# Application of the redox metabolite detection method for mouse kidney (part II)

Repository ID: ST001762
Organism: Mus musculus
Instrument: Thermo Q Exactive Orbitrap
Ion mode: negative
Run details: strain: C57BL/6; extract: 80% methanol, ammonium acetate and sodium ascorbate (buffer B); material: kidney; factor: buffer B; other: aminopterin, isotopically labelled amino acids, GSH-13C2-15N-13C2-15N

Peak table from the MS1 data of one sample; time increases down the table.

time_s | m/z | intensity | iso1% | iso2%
3 | 319.899 | 5.8e4 | - | -
14 | 95.980 | 4.2e5 | - | -
17 | 232.924 | 1.1e5 | - | -
20 | 94.977 | 5.5e4 | - | -
24 | 169.087 | 8.2e4 | - | -
24 | 232.924 | 7.3e4 | - | -
29 | 144.111 | 1.3e5 | - | -
29 | 232.925 | 6.6e4 | - | -
29 | 111.045 | 5.4e4 | - | -
30 | 94.977 | 5.7e4 | - | -
41 | 232.925 | 1.0e5 | - | -
41 | 154.947 | 7.6e4 | - | -
41 | 169.087 | 5.8e4 | - | -
45 | 94.977 | 4.8e4 | - | -
45 | 211.134 | 4.8e4 | - | -
47 | 360.888 | 1.2e5 | - | -
51 | 297.917 | 6.3e4 | - | -
51 | 163.076 | 5.0e4 | - | -
56 | 282.911 | 6.0e4 | - | -
57 | 334.896 | 7.3e4 | - | -
57 | 151.076 | 5.0e4 | - | -
66 | 169.087 | 8.6e4 | - | -
68 | 187.098 | 5.2e4 | - | -
69 | 232.925 | 8.6e4 | - | -
74 | 294.904 | 8.1e4 | - | -
78 | 96.977 | 3.0e5 | - | -
78 | 442.834 | 4.9e4 | - | -
80 | 257.925 | 5.6e4 | - | -
83 | 135.945 | 3.7e5 | - | -
86 | 105.989 | 6.6e4 | - | -
86 | 282.911 | 6.2e4 | - | -
87 | 426.860 | 5.9e4 | 35 | -
87 | 125.900 | 5.2e4 | - | -
87 | 206.047 | 4.7e4 | - | -
89 | 107.934 | 1.2e5 | - | -
89 | 94.993 | 9.7e4 | - | -
89 | 184.961 | 4.9e4 | - | -
90 | 146.966 | 1.3e5 | - | -
90 | 232.924 | 1.0e5 | - | -
90 | 194.869 | 6.4e4 | - | -
90 | 75.045 | 5.3e4 | - | -
92 | 280.903 | 6.8e4 | - | -
92 | 173.957 | 5.1e4 | - | -
95 | 111.045 | 4.9e4 | - | -
95 | 125.061 | 4.8e4 | - | -
96 | 116.080 | 5.2e4 | - | -
98 | 235.953 | 6.0e4 | - | -
99 | 166.957 | 6.5e4 | - | -
99 | 94.977 | 5.5e4 | - | -
102 | 594.376 | 1.1e5 | 55 | -
102 | 234.158 | 5.7e4 | - | -
104 | 605.371 | 1.5e5 | 65 | -
104 | 485.249 | 1.4e5 | 37 | -
104 | 476.271 | 1.0e5 | 53 | -
104 | 888.625 | 9.4e4 | - | -
104 | 604.364 | 8.6e4 | 91 | -
104 | 450.256 | 5.6e4 | - | -
104 | 580.364 | 5.6e4 | - | -
104 | 579.357 | 5.4e4 | - | -
105 | 403.753 | 1.9e5 | 48 | -
105 | 475.264 | 1.1e5 | 74 | -
105 | 771.521 | 4.3e5 | - | -
105 | 819.521 | 4.2e5 | 51 | -
105 | 462.256 | 3.8e5 | 77 | -
105 | 760.520 | 3.3e5 | - | -
105 | 788.551 | 3.3e5 | - | -
105 | 832.516 | 2.9e5 | - | -
105 | 392.761 | 2.8e5 | - | -
105 | 769.506 | 2.6e5 | - | -
105 | 841.507 | 2.5e5 | 40 | -
105 | 90.060 | 2.3e5 | - | -
105 | 793.506 | 2.1e5 | - | -
105 | 821.534 | 2.0e5 | - | -
105 | 474.257 | 1.8e5 | 42 | -
105 | 616.366 | 1.7e5 | 44 | -
105 | 486.256 | 1.6e5 | 48 | -
105 | 907.537 | 1.6e5 | - | -
105 | 83.060 | 1.5e5 | - | -
105 | 90.173 | 1.4e5 | - | -
105 | 83.059 | 1.3e5 | - | -
105 | 379.753 | 1.1e5 | 51 | -
105 | 378.746 | 9.8e4 | - | -
105 | 119.050 | 9.2e4 | - | -
105 | 415.753 | 8.6e4 | - | -
105 | 101.064 | 8.5e4 | - | -
105 | 473.282 | 7.5e4 | - | -
105 | 92.727 | 7.2e4 | - | -
105 | 886.607 | 6.7e4 | - | -
105 | 201.113 | 6.1e4 | - | -
105 | 221.182 | 6.0e4 | - | -
105 | 398.254 | 5.9e4 | - | -
105 | 489.278 | 5.7e4 | - | -
105 | 581.368 | 5.0e4 | - | -
105 | 133.066 | 4.8e4 | - | -
106 | 393.769 | 1.6e5 | 65 | -
107 | 833.521 | 3.9e5 | - | -
107 | 721.506 | 3.4e5 | - | -
107 | 402.745 | 2.8e5 | 55 | -
107 | 90.062 | 2.7e5 | - | -
107 | 838.563 | 2.7e5 | - | -
107 | 459.294 | 2.6e5 | 32 | -
107 | 98.398 | 2.3e5 | - | -
107 | 758.503 | 1.9e5 | - | -
107 | 98.396 | 1.8e5 | - | -
107 | 340.203 | 1.6e5 | - | -
107 | 98.509 | 1.2e5 | - | -
107 | 627.501 | 1.2e5 | 21 | -
107 | 98.508 | 1.1e5 | - | -
107 | 90.172 | 1.1e5 | - | -
107 | 856.515 | 8.5e4 | - | -
107 | 225.186 | 8.3e4 | - | -
107 | 389.738 | 7.4e4 | - | -
107 | 101.063 | 7.1e4 | - | -
107 | 421.226 | 6.8e4 | - | -
107 | 538.511 | 6.8e4 | - | -
107 | 381.232 | 6.6e4 | - | -
107 | 463.288 | 6.4e4 | - | -
107 | 86.947 | 6.1e4 | - | -
107 | 83.171 | 5.5e4 | - | -
107 | 604.461 | 5.1e4 | - | -
107 | 312.298 | 4.9e4 | - | -
107 | 86.946 | 4.8e4 | - | -
107 | 432.279 | 4.7e4 | - | -
108 | 945.359 | 2.0e5 | - | -
108 | 393.263 | 1.4e5 | - | -
108 | 337.205 | 1.3e5 | - | -
108 | 94.733 | 8.7e4 | - | -
108 | 367.358 | 8.7e4 | - | -
108 | 150.002 | 7.6e4 | - | -
108 | 307.195 | 7.2e4 | - | -
108 | 321.210 | 7.1e4 | - | -
108 | 473.248 | 6.8e4 | - | -
108 | 357.280 | 5.9e4 | - | -
108 | 327.180 | 5.7e4 | - | -
108 | 356.263 | 5.0e4 | - | -
108 | 412.271 | 4.8e4 | - | -
108 | 233.191 | 4.8e4 | - | -
109 | 789.529 | 3.8e5 | - | -
109 | 331.264 | 2.4e5 | - | -
109 | 429.374 | 8.9e4 | - | -
109 | 365.343 | 8.5e4 | - | -
109 | 85.173 | 8.3e4 | - | -
109 | 223.134 | 5.9e4 | - | -
109 | 280.207 | 5.8e4 | - | -
109 | 308.267 | 5.8e4 | - | -
109 | 485.278 | 5.1e4 | - | -
109 | 697.295 | 4.8e4 | - | -
109 | 642.586 | 4.8e4 | - | -
111 | 309.280 | 2.7e5 | - | -
111 | 644.600 | 2.2e5 | 43 | -
111 | 362.237 | 8.6e4 | - | -
111 | 309.174 | 3.9e5 | 22 | -
111 | 342.247 | 3.4e5 | 23 | -
111 | 847.595 | 3.0e5 | 64 | -
111 | 353.200 | 2.9e5 | - | -
111 | 892.575 | 2.9e5 | 70 | -
111 | 876.580 | 2.9e5 | - | -
111 | 824.548 | 2.8e5 | 53 | -
111 | 750.549 | 2.6e5 | 63 | -
111 | 736.495 | 2.5e5 | - | -
111 | 299.259 | 2.3e5 | - | -
111 | 890.560 | 2.1e5 | - | -
111 | 896.603 | 2.0e5 | - | -
111 | 313.078 | 1.9e5 | - | -
111 | 96.287 | 1.8e5 | - | -
111 | 742.541 | 1.7e5 | - | -
111 | 96.285 | 1.5e5 | - | -
111 | 714.511 | 1.3e5 | - | -
111 | 297.243 | 1.2e5 | - | -
111 | 309.222 | 1.2e5 | - | -
111 | 618.585 | 1.2e5 | - | -
111 | 673.484 | 1.0e5 | - | -
111 | 509.288 | 9.7e4 | - | -
111 | 441.253 | 9.5e4 | - | -
111 | 695.468 | 9.2e4 | - | -
111 | 94.844 | 8.6e4 | - | -
111 | 671.467 | 7.2e4 | - | -
111 | 531.272 | 6.8e4 | - | -
111 | 321.174 | 6.7e4 | - | -
111 | 386.237 | 6.5e4 | - | -
111 | 399.269 | 6.5e4 | - | -
111 | 225.149 | 5.9e4 | - | -
111 | 597.485 | 5.7e4 | - | -
111 | 244.985 | 5.6e4 | - | -
111 | 298.047 | 5.6e4 | - | -
111 | 295.137 | 5.5e4 | - | -
111 | 410.237 | 5.1e4 | - | -
112 | 397.227 | 1.2e5 | - | -
112 | 792.546 | 3.1e5 | - | -
112 | 791.547 | 2.9e5 | - | -
112 | 850.565 | 1.9e5 | - | -
112 | 302.220 | 1.6e5 | - | -
112 | 826.562 | 1.5e5 | - | -
112 | 555.273 | 1.4e5 | 45 | -
112 | 96.397 | 1.0e5 | - | -
112 | 153.992 | 9.8e4 | - | -
112 | 314.078 | 8.2e4 | - | -
112 | 93.620 | 8.1e4 | - | -
112 | 475.697 | 7.9e4 | - | -
112 | 354.247 | 6.9e4 | - | -
112 | 314.215 | 6.4e4 | - | -
112 | 240.059 | 6.3e4 | - | -
112 | 507.273 | 5.9e4 | - | -
112 | 332.267 | 5.3e4 | - | -
112 | 571.166 | 5.1e4 | - | -
114 | 130.931 | 4.1e5 | - | -
114 | 535.492 | 3.3e5 | - | -
114 | 307.264 | 3.3e5 | - | -
114 | 895.594 | 3.2e5 | - | -
114 | 285.222 | 1.9e5 | 23 | -
114 | 298.156 | 1.5e5 | - | -
114 | 840.544 | 1.4e5 | - | -
114 | 94.733 | 1.2e5 | - | -
114 | 251.201 | 1.2e5 | - | -
114 | 265.217 | 1.1e5 | - | -
114 | 646.615 | 1.0e5 | - | -
114 | 251.129 | 9.6e4 | - | -
114 | 319.228 | 8.2e4 | - | -
114 | 226.189 | 7.2e4 | - | -
114 | 280.952 | 6.8e4 | - | -
114 | 298.247 | 6.7e4 | - | -
114 | 619.588 | 5.0e4 | - | -
115 | 310.283 | 5.0e4 | - | -
115 | 845.579 | 3.1e5 | - | -
115 | 248.080 | 1.4e5 | 40 | -
115 | 390.240 | 1.2e5 | - | -
115 | 877.584 | 1.2e5 | - | -
115 | 172.958 | 1.1e5 | - | -
115 | 238.189 | 1.1e5 | - | -
115 | 96.985 | 1.1e5 | - | -
115 | 268.236 | 1.1e5 | - | -
115 | 273.186 | 1.1e5 | - | -
115 | 269.212 | 1.0e5 | - | -
115 | 272.169 | 9.3e4 | - | -
115 | 294.207 | 8.5e4 | - | -
115 | 234.158 | 7.8e4 | - | -
115 | 295.227 | 7.8e4 | - | -
115 | 346.169 | 7.6e4 | - | -
115 | 237.149 | 7.3e4 | - | -
115 | 267.160 | 7.2e4 | - | -
115 | 344.154 | 6.4e4 | - | -
115 | 343.228 | 6.4e4 | - | -
115 | 220.147 | 6.4e4 | - | -
115 | 461.682 | 6.3e4 | - | -
115 | 275.201 | 6.1e4 | - | -
115 | 486.183 | 5.8e4 | - | -
115 | 286.184 | 5.8e4 | - | -
115 | 429.354 | 5.0e4 | - | -
115 | 361.238 | 4.9e4 | - | -
117 | 223.170 | 3.9e5 | 14 | -
117 | 225.186 | 3.3e5 | - | -
117 | 528.273 | 2.3e5 | - | -
117 | 828.579 | 2.0e5 | - | -
117 | 765.572 | 2.0e5 | - | -
117 | 258.153 | 1.2e5 | - | -
117 | 644.294 | 1.2e5 | - | -
117 | 112.999 | 9.8e4 | - | -
117 | 105.989 | 7.7e4 | - | -
117 | 568.269 | 7.5e4 | - | -
117 | 88.040 | 6.6e4 | - | -
117 | 221.182 | 6.0e4 | - | -
117 | 483.272 | 5.9e4 | - | -
118 | 265.157 | 1.2e5 | - | -
118 | 291.124 | 5.4e4 | - | -
118 | 251.165 | 4.8e4 | - | -
118 | 96.977 | 3.8e5 | - | -
118 | 552.272 | 3.6e5 | 36 | -
118 | 114.936 | 2.6e5 | - | -
118 | 235.170 | 2.6e5 | 20 | -
118 | 200.174 | 1.7e5 | - | -
118 | 855.594 | 1.1e5 | - | -
118 | 485.682 | 1.1e5 | - | -
118 | 98.025 | 9.7e4 | - | -
118 | 207.139 | 8.9e4 | - | -
118 | 793.548 | 8.8e4 | - | -
118 | 254.176 | 8.8e4 | - | -
118 | 239.201 | 7.1e4 | - | -
118 | 312.128 | 5.7e4 | - | -
118 | 236.105 | 5.5e4 | - | -
118 | 280.138 | 4.9e4 | - | -
118 | 299.026 | 4.8e4 | - | -
119 | 621.306 | 1.2e5 | - | -
120 | 600.324 | 3.7e5 | 24 | -
120 | 239.059 | 3.5e5 | - | -
120 | 524.299 | 2.8e5 | 34 | -
120 | 244.137 | 2.4e5 | - | -
120 | 288.127 | 1.8e5 | - | -
120 | 796.565 | 1.6e5 | - | -
120 | 544.267 | 1.4e5 | 22 | -
120 | 197.155 | 1.3e5 | - | -
120 | 223.028 | 1.3e5 | - | -
120 | 193.123 | 1.2e5 | - | -
120 | 271.227 | 1.0e5 | - | -
120 | 315.290 | 1.0e5 | - | -
120 | 241.181 | 1.0e5 | - | -
120 | 880.610 | 9.8e4 | - | -
120 | 197.987 | 9.3e4 | - | -
120 | 257.030 | 9.1e4 | - | -
120 | 529.276 | 8.2e4 | - | -
120 | 96.970 | 8.1e4 | - | -
120 | 211.134 | 7.3e4 | - | -
120 | 236.096 | 7.2e4 | - | -
120 | 301.159 | 6.8e4 | - | -
120 | 597.305 | 6.0e4 | - | -
120 | 240.106 | 6.0e4 | - | -
120 | 84.842 | 5.7e4 | - | -
120 | 348.148 | 5.3e4 | - | -
120 | 597.484 | 4.9e4 | - | -
121 | 525.281 | 3.4e5 | 15 | -
121 | 643.291 | 2.2e5 | - | -
121 | 240.160 | 2.1e5 | - | -
121 | 132.929 | 1.8e5 | - | -
121 | 195.139 | 1.2e5 | - | -
121 | 116.928 | 9.6e4 | - | -
121 | 243.196 | 9.5e4 | - | -
121 | 211.170 | 9.0e4 | - | -
121 | 255.160 | 8.6e4 | - | -
121 | 213.150 | 8.4e4 | - | -
121 | 199.000 | 8.0e4 | - | -
121 | 261.646 | 7.2e4 | - | -
121 | 227.165 | 6.5e4 | - | -
121 | 595.289 | 5.7e4 | 21 | -
122 | 385.223 | 1.4e5 | 24 | -
122 | 266.140 | 5.3e4 | - | -
123 | 616.473 | 2.2e5 | 37 | -
123 | 371.208 | 1.4e5 | 23 | -
123 | 213.102 | 1.3e5 | - | -
123 | 462.299 | 1.1e5 | - | -
123 | 225.149 | 7.1e4 | - | -
123 | 614.458 | 6.9e4 | 59 | -
123 | 345.149 | 6.6e4 | - | -
123 | 163.076 | 5.8e4 | - | -
123 | 150.002 | 5.5e4 | - | -
123 | 280.207 | 5.3e4 | - | -
124 | 628.328 | 3.0e5 | 45 | 10
124 | 427.213 | 7.4e4 | 13 | -
124 | 604.326 | 4.0e5 | - | -
124 | 329.190 | 3.2e5 | 19 | -
124 | 256.101 | 1.7e5 | 20 | -
124 | 481.313 | 1.5e5 | - | -
124 | 183.139 | 1.4e5 | - | -
124 | 464.315 | 1.4e5 | - | -
124 | 238.145 | 1.1e5 | - | -
124 | 606.341 | 1.1e5 | 38 | -
124 | 479.298 | 1.1e5 | - | -
124 | 486.343 | 1.1e5 | - | -
124 | 438.271 | 1.0e5 | - | -
124 | 269.139 | 8.9e4 | - | -
124 | 194.082 | 8.5e4 | - | -
124 | 135.030 | 8.1e4 | - | -
124 | 496.267 | 7.1e4 | - | -
124 | 343.260 | 6.8e4 | - | -
124 | 249.170 | 6.2e4 | - | -
124 | 612.391 | 6.2e4 | 55 | -
124 | 484.328 | 5.6e4 | - | -
124 | 488.359 | 5.5e4 | - | -
124 | 807.505 | 5.1e4 | - | -
124 | 697.483 | 5.1e4 | - | -
124 | 398.328 | 5.0e4 | - | -
126 | 226.145 | 3.7e5 | 19 | -
126 | 571.290 | 1.7e5 | 33 | -
126 | 316.041 | 1.5e5 | - | -
126 | 327.138 | 8.9e4 | - | -
126 | 199.134 | 8.1e4 | - | -
126 | 173.082 | 6.2e4 | - | -
126 | 239.129 | 5.9e4 | - | -
126 | 393.768 | 5.6e4 | - | -
126 | 674.488 | 4.7e4 | - | -
126 | 570.378 | 4.7e4 | - | -
127 | 253.144 | 1.0e5 | - | -
127 | 437.267 | 3.5e5 | - | -
127 | 435.252 | 2.9e5 | - | -
127 | 478.294 | 2.6e5 | - | -
127 | 239.165 | 2.1e5 | 16 | -
127 | 460.328 | 2.0e5 | 27 | -
127 | 433.236 | 1.8e5 | 25 | -
127 | 167.108 | 1.4e5 | - | -
127 | 313.056 | 1.3e5 | - | -
127 | 250.145 | 1.3e5 | - | -
127 | 570.342 | 1.2e5 | 37 | -
127 | 290.116 | 1.2e5 | 58 | -
127 | 751.552 | 1.0e5 | - | -
127 | 273.025 | 9.6e4 | - | -
127 | 463.283 | 9.0e4 | - | -
127 | 829.582 | 8.6e4 | - | -
127 | 119.050 | 8.2e4 | - | -
127 | 181.087 | 8.1e4 | - | -
127 | 227.129 | 8.0e4 | - | -
127 | 559.335 | 7.9e4 | - | -
127 | 181.123 | 7.0e4 | - | -
127 | 851.568 | 6.5e4 | - | -
127 | 459.251 | 6.2e4 | - | -
127 | 460.283 | 4.9e4 | - | -
127 | 555.315 | 4.9e4 | - | -
128 | 476.278 | 1.1e5 | - | -
128 | 542.346 | 3.4e5 | - | -
128 | 270.117 | 2.4e5 | 24 | -
128 | 586.363 | 1.7e5 | - | -
128 | 202.091 | 1.6e5 | - | -
128 | 605.329 | 1.2e5 | - | -
